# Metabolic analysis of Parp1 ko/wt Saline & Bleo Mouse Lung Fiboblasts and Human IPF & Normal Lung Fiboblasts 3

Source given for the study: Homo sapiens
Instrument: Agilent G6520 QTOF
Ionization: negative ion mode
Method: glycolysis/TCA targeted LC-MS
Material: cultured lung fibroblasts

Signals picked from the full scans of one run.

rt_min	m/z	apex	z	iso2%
6.74	1010.015	7.1e2	-	-
6.74	1078.120	6.4e2	-	-
6.74	756.986	6.4e2	-	-
6.74	724.986	6.2e2	-	-
6.74	233.153	6.1e2	-	-
6.74	1031.995	6.0e2	-	-
6.74	120.137	6.0e2	-	-
6.74	866.003	5.9e2	-	-
6.74	1015.989	5.8e2	-	-
6.74	789.991	5.5e2	-	-
6.74	172.141	5.3e2	-	-
6.75	187.097	7.1e2	-	-
6.75	297.047	5.6e2	-	-
6.75	194.056	5.0e2	-	-
6.77	725.502	6.1e2	-	-
6.77	210.931	4.9e2	-	-
6.79	262.060	7.8e2	-	-
6.79	209.066	5.2e2	-	-
6.82	345.086	6.5e2	-	-
6.82	158.125	6.1e2	-	-
6.87	199.171	8.1e2	-	-
6.89	208.934	9.1e2	-	-
6.90	156.989	6.2e2	-	-
6.90	192.958	5.6e2	-	-
6.92	286.100	7.2e2	-	-
6.92	1034.981	6.5e2	-	-
6.92	197.805	5.2e2	-	-
6.95	709.934	5.3e2	-	-
6.97	357.932	6.5e2	-	-
6.97	1176.230	6.3e2	-	-
6.97	286.105	5.0e2	-	-
6.97	449.101	5.0e2	-	-
6.99	345.092	7.4e2	-	-
6.99	469.942	7.1e2	-	-
7.00	150.935	9.2e2	-	-
7.00	388.819	5.2e2	-	-
7.02	210.930	5.9e2	-	-
7.02	249.972	5.8e2	-	-
7.04	132.900	8.8e2	-	-
7.04	235.182	8.3e2	-	-
7.04	265.147	6.9e2	-	-
7.04	314.083	5.5e2	-	-
7.04	130.086	5.0e2	-	-
7.07	316.061	7.8e2	-	-
7.07	329.092	6.3e2	-	-
7.07	258.921	5.5e2	-	-
7.07	724.483	5.5e2	2	-
7.09	199.168	7.3e2	-	-
7.09	130.089	5.4e2	-	-
7.10	828.985	6.5e2	-	-
7.10	316.064	5.4e2	-	-
7.12	269.245	7.3e2	-	-
7.12	450.102	5.0e2	-	-
7.14	357.928	6.9e2	-	-
7.15	1036.073	5.0e2	-	-
7.15	387.019	4.9e2	-	-
7.17	345.088	7.7e2	-	-
7.17	94.924	7.1e2	-	-
7.17	249.976	5.7e2	-	-
7.17	135.035	5.2e2	-	-
7.19	1034.988	8.2e2	-	-
7.19	828.980	6.8e2	-	-
7.19	152.932	6.2e2	-	-
7.19	968.996	6.1e2	-	-
7.19	242.216	6.0e2	-	-
7.20	276.050	5.0e2	-	-
7.22	250.039	7.8e2	-	-
7.25	150.934	9.9e2	-	-
7.27	235.179	9.2e2	-	-
7.27	593.975	7.4e2	-	-
7.27	984.990	6.6e2	-	-
7.27	883.000	5.0e2	-	-
7.27	388.823	5.0e2	-	-
7.28	258.917	5.3e2	-	-
7.28	435.083	5.1e2	-	-
7.28	129.053	4.9e2	-	-
7.30	225.076	6.0e2	-	-
7.30	156.988	5.4e2	-	-
7.33	211.064	7.2e2	-	-
7.35	269.246	9.0e2	-	-
7.35	209.071	7.7e2	-	-
7.37	313.078	1.0e3	-	-
7.37	387.014	5.5e2	-	-
7.37	303.232	5.5e2	-	-
7.38	113.020	6.9e2	-	-
7.38	1006.976	5.9e2	-	-
7.38	293.179	5.9e2	-	-
7.40	242.217	5.1e2	-	-
7.42	968.984	4.9e2	-	-
7.47	316.064	6.5e2	-	-
7.47	293.174	5.1e2	-	-
7.48	199.168	7.0e2	-	-
7.48	117.018	6.6e2	-	-
7.48	276.049	6.1e2	-	-
7.50	197.806	9.1e2	-	-
7.50	211.062	7.5e2	-	-
7.52	151.051	8.0e2	-	-
7.52	305.246	5.7e2	-	-
7.52	286.101	5.7e2	-	-
7.53	435.077	5.1e2	-	-
7.55	176.990	1.0e3	-	-
7.55	113.024	6.1e2	-	-
7.55	115.039	5.2e2	-	-
7.58	723.488	5.9e2	-	-
7.58	142.018	5.5e2	-	-
7.60	171.101	1.1e3	-	-
7.60	271.085	9.4e2	-	-
7.62	242.175	6.8e2	-	-
7.62	225.077	5.7e2	-	-
7.62	503.962	5.4e2	-	-
7.63	239.062	1.0e3	-	-
7.63	265.145	6.4e2	-	-
7.63	994.026	6.3e2	-	-
7.63	724.487	5.7e2	-	-
7.63	249.975	5.5e2	-	-
7.63	423.088	4.9e2	-	-
7.65	137.891	7.8e2	-	-
7.65	828.989	6.3e2	-	-
7.67	715.972	1.0e3	-	-
7.67	709.939	7.1e2	-	-
7.67	150.932	6.6e2	-	-
7.68	417.068	7.2e2	-	-
7.68	603.953	6.5e2	-	-
7.68	197.060	5.4e2	-	-
7.68	293.178	5.0e2	-	-
7.70	152.932	6.7e2	-	-
7.72	158.082	6.7e2	-	-
7.72	138.019	6.3e2	-	-
7.72	303.230	6.2e2	-	-
7.72	481.965	6.1e2	-	-
7.72	858.984	5.2e2	-	-
7.73	210.929	7.0e2	-	-
7.77	262.061	7.0e2	-	-
7.77	725.514	6.1e2	-	-
7.77	142.018	5.4e2	-	-
7.78	316.061	7.0e2	-	-
7.80	286.104	6.7e2	-	-
7.80	723.490	5.7e2	-	-
7.81	968.996	5.5e2	-	-
7.81	960.962	4.9e2	-	-
7.83	176.990	1.0e3	-	-
7.83	1007.992	9.3e2	-	-
7.83	357.931	7.9e2	-	-
7.85	177.040	1.1e3	-	-
7.85	277.045	5.8e2	-	-
7.86	269.246	1.0e3	-	-
7.86	211.063	7.1e2	-	-
7.86	279.234	5.9e2	-	-
7.88	171.103	1.0e3	-	-
7.88	1046.007	8.6e2	-	-
7.88	757.982	7.6e2	-	-
7.90	187.098	6.2e2	-	-
7.90	1036.067	5.8e2	-	-
7.90	293.173	5.7e2	-	-
7.93	311.167	9.0e2	-	-
7.95	152.935	7.0e2	-	-
7.95	156.989	6.1e2	-	-
7.95	192.958	6.0e2	-	-
7.96	176.987	1.0e3	-	-
7.96	225.078	6.8e2	-	-
7.98	999.012	9.0e2	-	-
7.98	357.925	7.3e2	-	-
7.98	94.924	5.5e2	-	-
8.00	757.974	6.7e2	-	-
8.00	1034.985	6.3e2	-	-
8.00	994.019	5.8e2	-	-
8.00	142.020	5.1e2	-	-
8.00	258.916	5.1e2	-	-
8.00	325.013	4.9e2	-	-
8.01	469.943	6.3e2	-	-
8.03	305.019	7.8e2	-	-
8.05	235.179	1.0e3	-	-
8.05	271.086	8.7e2	-	-
8.05	724.485	5.6e2	-	-
8.06	176.991	9.1e2	-	-
8.06	293.180	5.3e2	-	-
8.08	723.484	5.3e2	-	-
8.10	1045.998	5.2e2	-	-
8.11	303.232	6.1e2	-	-
8.11	984.982	5.4e2	-	-
8.13	276.049	7.1e2	-	-
8.15	417.072	8.6e2	-	-
8.15	130.087	6.7e2	-	-
8.16	1034.992	7.7e2	-	-
8.16	116.075	6.1e2	-	-
8.18	345.088	9.7e2	-	-
8.18	187.093	6.2e2	-	-
8.18	297.048	5.2e2	-	-
8.20	265.145	7.0e2	-	-
8.21	262.059	6.0e2	-	-
8.21	423.088	5.2e2	-	-
8.23	305.248	8.1e2	-	-
8.23	183.005	7.2e2	-	-
8.23	250.041	5.6e2	-	-
8.23	192.961	5.3e2	-	-
8.25	271.083	8.1e2	-	-
8.26	725.504	6.2e2	-	-
8.26	347.091	5.1e2	-	-
8.28	211.065	6.3e2	-	-
8.28	150.932	5.2e2	-	-
8.30	1008.005	1.0e3	-	-
8.30	113.021	8.1e2	-	-
8.30	197.806	7.2e2	-	-
8.30	858.978	5.1e2	-	-
8.31	174.988	9.0e2	-	-
8.31	757.974	7.3e2	-	-
8.31	118.969	6.2e2	-	-
8.33	313.075	8.3e2	-	-
8.33	325.010	6.3e2	-	-
8.33	711.471	5.0e2	-	-
8.33	723.483	4.9e2	-	-
8.35	311.169	6.1e2	-	-
8.36	132.901	7.5e2	-	-
8.36	709.946	7.4e2	-	-
8.36	151.051	6.6e2	-	-
8.36	387.015	6.1e2	-	-
8.36	969.004	6.0e2	-	-
8.36	481.961	5.8e2	-	-
8.38	209.069	6.9e2	-	-
8.38	603.966	6.8e2	-	-
8.38	138.018	5.9e2	-	-
8.38	305.247	5.6e2	-	-
8.40	242.175	9.1e2	-	-
8.40	316.061	8.4e2	-	-
8.40	286.100	6.4e2	-	-
8.40	195.810	5.8e2	-	-
8.40	423.095	5.4e2	-	-
8.41	250.038	8.5e2	-	-
8.41	183.004	6.4e2	-	-
8.41	1006.981	5.3e2	-	-
8.41	311.165	4.9e2	-	-
8.43	994.027	6.4e2	-	-
8.43	709.935	6.3e2	-	-
8.43	757.981	6.1e2	-	-
8.43	192.957	5.3e2	-	-
8.43	195.033	4.9e2	-	-
8.44	177.041	8.7e2	-	-
8.44	724.986	5.1e2	-	-
8.46	723.486	5.8e2	-	-
8.48	299.005	1.0e3	-	-
8.48	225.078	6.6e2	-	-
8.49	262.061	6.3e2	-	-
8.49	435.082	5.5e2	-	-
8.49	330.918	5.3e2	-	-
8.53	796.023	8.8e2	-	-
8.53	1176.234	7.7e2	-	-
8.53	345.012	6.3e2	-	-
8.53	313.079	5.4e2	-	-
8.56	982.296	7.0e2	-	-
8.56	187.099	5.9e2	-	-
8.56	211.067	5.5e2	-	-
8.56	276.049	5.5e2	-	-
8.58	271.085	1.1e3	-	-
8.58	262.065	6.7e2	-	-
8.58	165.039	6.4e2	-	-
8.59	357.930	7.3e2	-	-
8.59	828.988	6.8e2	-	-
8.59	258.918	5.4e2	-	-
8.59	962.999	4.9e2	-	-
8.61	305.021	9.0e2	-	-
8.61	388.131	5.1e2	-	-
8.63	329.092	5.0e2	-	-
8.64	156.990	6.2e2	-	-
8.64	423.088	6.0e2	-	-
8.64	137.889	5.6e2	-	-
8.66	262.060	6.3e2	-	-
8.68	151.052	8.3e2	-	-
8.68	269.246	8.3e2	-	-
8.68	725.505	7.3e2	-	-
8.68	593.977	5.9e2	-	-
8.71	199.170	8.6e2	-	-
8.71	347.010	8.0e2	-	-
8.73	279.234	5.1e2	-	-
8.73	469.939	5.0e2	-	-
8.74	192.956	5.7e2	-	-
8.78	316.059	6.3e2	-	-
8.78	258.919	6.3e2	-	-
8.81	345.086	1.1e3	-	-
8.81	250.039	9.6e2	-	-
8.81	174.989	7.5e2	-	-
8.81	195.030	6.2e2	-	-
8.81	279.230	5.6e2	-	-
8.83	305.246	8.3e2	-	-
8.83	165.038	6.9e2	-	-
8.83	423.090	6.0e2	-	-
8.83	228.202	5.2e2	-	-
8.83	277.054	5.2e2	-	-
8.83	1006.977	5.1e2	-	-
8.83	481.964	4.9e2	-	-
8.84	195.807	7.2e2	-	-
8.84	347.085	6.5e2	-	-
8.84	984.999	5.7e2	-	-
8.86	724.484	8.1e2	-	-
8.86	265.147	7.2e2	-	-
8.86	435.080	6.1e2	-	-
8.86	339.029	5.3e2	-	-
8.86	197.809	5.1e2	-	-
8.88	174.992	7.7e2	-	-
8.88	210.930	6.1e2	-	-
8.89	137.890	8.3e2	-	-
8.89	158.082	5.8e2	-	-
8.89	192.067	5.6e2	-	-
8.91	211.061	5.9e2	-	-
8.91	209.066	5.3e2	-	-
8.93	1007.994	8.5e2	-	-
8.93	325.014	6.0e2	-	-
8.93	138.020	5.8e2	-	-
8.93	311.167	5.8e2	-	-
8.93	313.082	5.5e2	-	-
8.93	329.091	5.4e2	-	-
8.94	999.020	6.7e2	-	-
8.94	276.046	5.5e2	-	-
8.94	181.006	5.0e2	-	-
8.98	417.072	8.4e2	-	-
8.98	262.063	6.7e2	-	-
8.99	242.174	9.3e2	-	-
8.99	305.021	8.8e2	-	-
8.99	994.025	5.1e2	-	-
8.99	130.992	4.9e2	-	-
9.01	92.927	7.6e2	-	-
9.01	225.077	5.6e2	-	-
9.02	150.931	6.8e2	-	-
9.04	177.037	8.2e2	-	-
9.04	757.975	7.3e2	-	-
9.04	293.179	5.5e2	-	-
9.04	286.101	5.1e2	-	-
9.06	994.017	5.4e2	-	-
9.07	325.018	6.8e2	-	-
9.09	116.070	4.9e2	-	-
9.11	176.990	9.1e2	-	-
9.11	150.934	5.2e2	-	-
9.12	271.087	9.2e2	-	-
9.12	142.021	5.9e2	-	-
9.16	897.016	6.7e2	-	-
9.16	387.018	5.1e2	-	-
9.17	978.976	7.7e2	-	-
9.17	269.249	7.3e2	-	-
9.19	195.034	5.5e2	-	-
9.21	165.039	5.1e2	-	-
9.22	305.017	6.7e2	-	-
9.22	258.918	5.5e2	-	-
9.24	208.934	1.0e3	-	-
9.24	262.060	8.7e2	-	-
9.24	1008.000	7.9e2	-	-
9.24	116.073	6.6e2	-	-
9.26	299.001	8.9e2	-	-
9.26	174.992	7.1e2	-	-
9.29	305.024	9.9e2	-	-
9.29	177.041	7.4e2	-	-
9.29	210.927	6.7e2	-	-
9.29	711.965	5.5e2	-	-
9.29	187.096	5.5e2	-	-
9.29	293.172	5.4e2	-	-
9.31	235.177	1.1e3	-	-
9.31	195.810	6.4e2	-	-
9.31	239.058	5.2e2	-	-
9.32	276.050	6.4e2	-	-
9.32	325.011	5.7e2	-	-
9.32	265.148	5.1e2	-	-
9.34	209.072	6.2e2	-	-
9.34	1005.008	5.5e2	-	-
9.34	286.102	5.2e2	-	-
9.36	210.933	6.5e2	-	-
9.37	138.021	7.7e2	-	-
9.37	725.505	5.8e2	-	-
9.39	311.167	6.3e2	-	-
9.39	158.083	5.6e2	-	-
9.41	192.956	6.5e2	-	-
9.46	325.019	5.4e2	-	-
9.46	142.019	5.2e2	-	-
9.47	1008.009	7.3e2	-	-
9.47	137.891	7.3e2	-	-
9.49	225.080	5.9e2	-	-
9.51	329.093	5.6e2	-	-
9.51	180.999	5.6e2	-	-
9.52	118.969	6.3e2	-	-
9.54	279.234	6.5e2	-	-
9.54	242.176	6.1e2	-	-
9.54	481.963	5.2e2	-	-
9.54	692.972	5.0e2	-	-
9.56	828.994	5.7e2	-	-
9.56	239.059	5.4e2	-	-
9.57	435.080	5.5e2	-	-
9.57	437.103	5.3e2	-	-
9.60	174.990	1.0e3	-	-
9.60	269.246	9.2e2	-	-
9.60	1007.997	8.6e2	-	-
9.62	156.989	5.9e2	-	-
9.62	142.019	5.2e2	-	-
9.64	199.168	9.3e2	-	-
9.64	211.065	6.6e2	-	-
9.67	158.083	4.9e2	-	-
9.69	286.102	5.1e2	-	-
9.70	978.975	1.0e3	-	-
9.70	709.941	9.9e2	-	-
9.70	999.017	9.2e2	-	-
9.70	897.015	8.3e2	-	-
9.70	357.932	8.3e2	-	-
9.70	994.033	6.5e2	-	-
9.70	1034.988	6.4e2	-	-
